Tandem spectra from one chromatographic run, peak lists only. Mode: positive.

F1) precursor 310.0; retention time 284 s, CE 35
175.0 [4];
177.1 [6];
202.1 [9];
204.0 [16];
208.2 [4];
209.1 [8];
210.1 [4];
211.1 [4];
244.0 [32];
245.1 [10];
246.0 [52];
247.1 [7];
267.9 [57];
281.0 [8];
282.0 [100]

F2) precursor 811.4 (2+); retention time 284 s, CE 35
666.0 [14];
680.1 [51];
680.9 [7];
722.7 [16];
727.7 [5];
736.5 [100];
737.4 [13];
788.1 [19];
788.9 [4];
792.9 [4];
793.6 [6];
801.7 [6];
994.4 [3];
1065.5 [7];
1066.5 [4];
1164.5 [16];
1165.5 [9];
1221.5 [6];
1222.5 [5]

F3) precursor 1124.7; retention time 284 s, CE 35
994.5 [4];
995.5 [7];
1038.6 [4];
1065.6 [56];
1066.6 [100];
1096.7 [3];
1105.7 [16];
1106.6 [25]

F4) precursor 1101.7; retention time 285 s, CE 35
339.2 [6];
372.2 [5];
391.3 [3];
485.2 [17];
486.3 [8];
504.3 [3];
598.2 [4];
607.3 [6];
647.3 [28];
665.3 [100];
891.6 [5];
892.5 [5];
970.5 [8];
988.4 [5];
1043.4 [13];
1073.4 [3];
1083.5 [26]

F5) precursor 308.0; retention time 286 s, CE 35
175.1 [8];
180.2 [3];
202.0 [30];
208.1 [8];
209.2 [9];
244.1 [87];
245.1 [14];
265.9 [50];
280.0 [100]

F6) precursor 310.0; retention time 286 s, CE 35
175.0 [3];
177.1 [6];
202.1 [9];
204.2 [17];
208.1 [5];
209.1 [6];
210.1 [3];
240.0 [3];
244.1 [27];
245.1 [10];
246.1 [57];
247.1 [8];
267.9 [52];
281.9 [100]

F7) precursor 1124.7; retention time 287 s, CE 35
994.5 [7];
995.6 [7];
1038.6 [4];
1065.7 [81];
1066.6 [100];
1096.7 [4];
1105.7 [19];
1106.6 [28]

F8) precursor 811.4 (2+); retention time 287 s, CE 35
666.1 [14];
667.0 [6];
671.3 [3];
680.2 [56];
680.9 [13];
722.4 [5];
723.0 [14];
728.1 [13];
736.7 [100];
737.5 [37];
788.3 [18];
789.1 [8];
793.7 [9];
801.9 [4];
994.5 [4];
995.6 [4];
1065.6 [7];
1066.5 [5];
1164.6 [10];
1165.5 [16];
1166.6 [4];
1221.6 [4];
1222.7 [8];
1223.6 [5]

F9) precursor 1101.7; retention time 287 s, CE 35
339.0 [7];
391.2 [3];
485.3 [20];
486.2 [8];
504.2 [3];
607.2 [9];
647.3 [28];
665.2 [100];
745.2 [4];
891.3 [7];
892.3 [4];
970.6 [6];
988.5 [4];
1043.5 [15];
1083.5 [32]

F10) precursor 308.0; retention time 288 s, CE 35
175.1 [8];
180.1 [4];
202.1 [27];
208.2 [8];
209.2 [8];
238.1 [3];
244.1 [88];
245.1 [12];
266.0 [49];
280.0 [100]

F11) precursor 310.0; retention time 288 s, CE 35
177.1 [5];
202.0 [12];
204.0 [20];
208.2 [5];
209.1 [7];
210.1 [3];
211.2 [4];
244.1 [31];
245.3 [16];
246.1 [55];
247.1 [6];
267.3 [5];
268.0 [54];
281.3 [16];
282.0 [100]

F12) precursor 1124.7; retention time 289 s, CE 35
995.6 [7];
1038.7 [4];
1065.6 [45];
1066.6 [100];
1096.7 [3];
1105.6 [11];
1106.6 [24]

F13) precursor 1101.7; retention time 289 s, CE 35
339.3 [8];
391.2 [3];
485.2 [18];
486.1 [7];
504.2 [5];
514.3 [3];
598.4 [3];
607.3 [6];
647.2 [32];
665.2 [100];
745.2 [3];
834.3 [4];
891.4 [9];
892.4 [9];
970.4 [7];
988.4 [5];
1043.6 [12];
1083.5 [32]

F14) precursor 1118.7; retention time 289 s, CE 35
744.3 [18];
926.3 [71];
1068.0 [20];
1078.1 [60];
1083.6 [30];
1086.1 [49];
1087.2 [100];
1088.7 [49];
1102.9 [63]

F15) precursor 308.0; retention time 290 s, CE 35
175.0 [9];
180.1 [3];
202.1 [28];
208.1 [7];
209.2 [10];
238.1 [3];
244.1 [89];
245.0 [12];
265.9 [53];
279.9 [100]

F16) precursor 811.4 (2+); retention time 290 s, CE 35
666.1 [15];
680.1 [48];
680.9 [13];
722.7 [13];
728.0 [4];
736.7 [100];
737.5 [22];
788.2 [19];
788.9 [5];
793.7 [5];
801.9 [7];
1065.4 [5];
1066.5 [5];
1164.5 [13];
1165.5 [13];
1166.5 [4];
1221.5 [5];
1222.5 [7]

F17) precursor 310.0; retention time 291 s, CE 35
175.1 [3];
177.1 [6];
202.2 [11];
204.1 [19];
208.2 [5];
209.1 [7];
210.2 [4];
240.0 [3];
244.1 [30];
245.3 [10];
246.1 [58];
247.2 [8];
267.9 [49];
282.0 [100]

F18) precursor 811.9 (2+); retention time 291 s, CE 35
666.1 [9];
667.0 [12];
680.2 [26];
680.8 [36];
681.5 [12];
723.1 [16];
724.0 [3];
728.4 [7];
736.7 [59];
737.5 [100];
788.7 [26];
789.5 [5];
794.1 [11];
795.1 [4];
802.2 [7];
803.0 [5];
1066.5 [5];
1067.5 [5];
1164.5 [6];
1165.5 [11];
1166.5 [12];
1222.7 [5];
1223.6 [6]

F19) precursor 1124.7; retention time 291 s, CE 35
994.5 [3];
995.6 [7];
1038.7 [3];
1065.6 [36];
1066.6 [100];
1096.6 [3];
1105.7 [10];
1106.7 [23]

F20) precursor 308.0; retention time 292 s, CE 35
175.1 [8];
202.0 [25];
208.1 [7];
209.2 [10];
238.0 [3];
244.1 [83];
245.1 [12];
265.9 [53];
280.0 [100]

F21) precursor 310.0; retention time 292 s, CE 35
175.0 [4];
177.0 [6];
201.9 [8];
204.0 [17];
208.1 [5];
209.1 [8];
244.1 [31];
245.0 [12];
246.0 [60];
247.0 [10];
268.0 [59];
281.1 [11];
282.0 [100]

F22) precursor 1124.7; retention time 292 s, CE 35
995.6 [6];
1038.7 [5];
1065.7 [25];
1066.6 [100];
1096.7 [4];
1106.1 [11];
1106.7 [21]

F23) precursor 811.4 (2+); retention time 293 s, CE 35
666.1 [13];
680.1 [51];
680.9 [8];
722.4 [8];
723.1 [8];
727.7 [4];
736.6 [100];
737.5 [9];
788.1 [17];
793.2 [8];
794.0 [3];
801.7 [4];
994.3 [4];
1065.5 [7];
1066.5 [4];
1164.5 [17];
1165.5 [9];
1221.5 [6];
1222.5 [4]

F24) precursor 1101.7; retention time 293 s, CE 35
339.3 [6];
485.3 [18];
486.3 [5];
514.2 [5];
536.0 [4];
598.4 [6];
607.3 [12];
632.3 [4];
647.3 [28];
665.3 [100];
745.2 [5];
891.5 [3];
970.5 [5];
988.4 [5];
1043.4 [18];
1083.5 [24]

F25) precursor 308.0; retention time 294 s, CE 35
175.1 [9];
180.1 [4];
202.1 [29];
208.1 [8];
209.1 [7];
244.0 [89];
245.1 [13];
265.9 [56];
280.0 [100]

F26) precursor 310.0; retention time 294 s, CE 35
175.0 [3];
177.0 [5];
202.0 [11];
204.1 [16];
208.2 [5];
209.2 [7];
210.2 [3];
211.2 [3];
240.1 [3];
244.1 [26];
245.3 [13];
246.1 [54];
247.2 [7];
267.9 [54];
281.0 [7];
282.0 [100]

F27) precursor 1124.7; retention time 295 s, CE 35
995.5 [7];
1038.6 [3];
1065.6 [21];
1066.6 [100];
1105.6 [5];
1106.6 [30]

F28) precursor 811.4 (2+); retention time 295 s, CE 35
666.1 [16];
679.8 [30];
680.5 [32];
722.3 [8];
723.1 [9];
727.7 [4];
736.6 [100];
737.4 [13];
787.8 [10];
788.5 [12];
793.2 [5];
794.0 [5];
801.7 [6];
994.4 [4];
1065.4 [8];
1066.5 [4];
1164.5 [17];
1165.5 [11];
1221.5 [6];
1222.6 [5]

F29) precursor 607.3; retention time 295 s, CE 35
363.2 [9];
395.2 [100];
396.3 [7];
575.2 [3]

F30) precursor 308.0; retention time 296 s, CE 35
175.0 [10];
180.1 [4];
202.0 [26];
208.1 [9];
209.2 [9];
223.1 [3];
244.1 [86];
245.1 [13];
265.9 [57];
280.0 [100]

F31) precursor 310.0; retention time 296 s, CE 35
175.1 [3];
177.0 [6];
202.0 [10];
204.0 [16];
208.1 [6];
209.2 [6];
210.2 [4];
211.1 [4];
225.0 [3];
239.9 [3];
244.1 [30];
245.3 [15];
246.1 [60];
247.1 [8];
267.4 [7];
268.1 [52];
281.3 [10];
282.1 [100]

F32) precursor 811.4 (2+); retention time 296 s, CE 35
666.3 [13];
667.2 [4];
680.3 [60];
681.5 [4];
723.0 [17];
728.1 [6];
736.8 [100];
737.5 [33];
788.5 [20];
793.9 [11];
802.2 [9];
995.5 [5];
1065.5 [4];
1066.5 [10];
1164.5 [6];
1165.5 [20];
1166.7 [6];
1221.6 [5];
1222.7 [6]

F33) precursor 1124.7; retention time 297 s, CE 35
995.7 [6];
1038.7 [3];
1065.8 [24];
1066.6 [100];
1105.7 [3];
1106.7 [27]

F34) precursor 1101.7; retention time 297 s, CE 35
339.1 [5];
372.3 [3];
391.2 [4];
485.3 [20];
486.3 [8];
504.1 [5];
598.1 [3];
607.3 [12];
632.1 [4];
647.2 [35];
665.2 [100];
745.3 [3];
891.3 [7];
892.3 [6];
970.3 [5];
988.6 [3];
1043.3 [16];
1083.6 [29]

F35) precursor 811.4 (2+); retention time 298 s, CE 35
666.1 [13];
666.9 [3];
679.8 [28];
680.5 [31];
722.6 [14];
727.8 [5];
736.6 [100];
737.4 [14];
787.8 [9];
788.5 [12];
793.1 [7];
794.0 [5];
801.8 [7];
994.5 [4];
1065.5 [7];
1066.5 [4];
1164.5 [15];
1165.5 [10];
1166.5 [4];
1221.5 [6];
1222.5 [4]

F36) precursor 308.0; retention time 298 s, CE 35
175.1 [8];
180.1 [4];
202.0 [28];
208.2 [7];
209.1 [9];
244.1 [83];
245.1 [12];
265.9 [52];
280.0 [100]

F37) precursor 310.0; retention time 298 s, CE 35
175.0 [3];
177.0 [6];
202.0 [10];
204.0 [19];
208.1 [6];
209.1 [8];
244.0 [30];
245.2 [14];
246.0 [58];
247.1 [8];
267.9 [55];
281.2 [8];
282.1 [100]

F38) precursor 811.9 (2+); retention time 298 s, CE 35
666.5 [8];
680.5 [56];
681.3 [10];
723.1 [13];
724.0 [4];
728.5 [6];
736.3 [8];
737.2 [100];
737.9 [20];
738.5 [6];
788.9 [24];
794.3 [6];
803.0 [3];
995.4 [4];
1065.7 [3];
1066.5 [4];
1067.6 [4];
1164.8 [8];
1165.5 [8];
1166.6 [13];
1167.5 [5];
1222.5 [8];
1223.6 [7]

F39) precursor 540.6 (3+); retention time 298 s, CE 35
283.2 [22];
310.1 [7];
322.9 [16];
327.4 [100];
329.2 [6];
341.2 [19];
362.9 [10];
411.4 [6];
440.5 [74];
463.1 [29];
471.9 [6];
491.7 [31];
505.9 [15];
519.8 [36];
522.3 [6];
523.2 [44];
527.5 [27];
744.9 [10];
783.3 [16];
790.4 [17];
1059.4 [13]

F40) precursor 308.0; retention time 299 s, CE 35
175.0 [9];
202.0 [31];
208.2 [8];
209.1 [9];
238.0 [4];
244.1 [91];
245.1 [13];
265.9 [56];
280.1 [100]

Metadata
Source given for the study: Arabidopsis thaliana
Instrument: LTQ-FT (Thermo Fisher Scientific)
This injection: tissue: leaf; isolate: KDRI2022_SE20_AT0001; genotype: wild-type; organism: Arabidopsis thaliana
Study: Arabidopsis thaliana leaf metabolite analysis for a software test
